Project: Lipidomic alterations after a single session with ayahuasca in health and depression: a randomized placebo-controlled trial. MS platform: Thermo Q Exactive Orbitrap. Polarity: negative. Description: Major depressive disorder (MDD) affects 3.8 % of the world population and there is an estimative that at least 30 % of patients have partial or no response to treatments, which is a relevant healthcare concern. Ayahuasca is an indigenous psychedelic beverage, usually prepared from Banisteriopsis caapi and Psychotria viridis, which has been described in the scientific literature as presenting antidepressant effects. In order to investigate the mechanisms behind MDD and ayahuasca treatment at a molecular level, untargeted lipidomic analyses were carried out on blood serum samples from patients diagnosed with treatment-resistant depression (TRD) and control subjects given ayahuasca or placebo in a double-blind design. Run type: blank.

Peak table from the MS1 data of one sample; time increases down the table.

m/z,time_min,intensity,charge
333.7992,0.05,1.6e5,-
150.9887,0.05,1.3e5,-
215.8765,0.05,1.1e5,-
189.8580,0.05,9.1e4,-
161.8421,0.07,3.5e5,-
159.8450,0.07,3.2e5,-
297.8225,0.08,4.2e5,-
299.8196,0.08,3.6e5,-
255.8220,0.08,1.7e5,-
164.8360,0.08,1.6e5,-
126.9956,0.08,1.1e5,-
315.8330,0.09,3.4e5,-
187.8609,0.09,1.6e5,-
283.1915,0.09,1.3e5,-
591.1419,0.09,1.3e5,-
379.0545,0.09,1.2e5,-
194.9277,0.09,1.0e5,-
125.8996,0.10,2.9e5,-
138.9705,0.10,1.8e5,-
210.9209,0.10,1.7e5,-
455.9106,0.10,1.3e5,-
275.0772,0.10,1.0e5,-
169.0506,0.10,1.0e5,-
174.9374,0.11,3.3e5,-
513.1646,0.11,2.4e5,-
471.1177,0.11,1.6e5,-
330.8418,0.11,1.3e5,-
227.0530,0.11,1.3e5,-
125.9907,0.11,1.0e5,-
189.0405,0.13,4.0e5,-
418.9076,0.13,2.9e5,-
163.0247,0.13,2.9e5,-
504.8570,0.13,2.0e5,-
272.9218,0.13,1.4e5,-
500.1516,0.13,1.4e5,-
225.7961,0.13,1.3e5,-
235.0457,0.13,1.1e5,-
240.8705,0.13,1.1e5,-
485.1336,0.14,4.7e5,1
340.9303,0.14,3.8e5,-
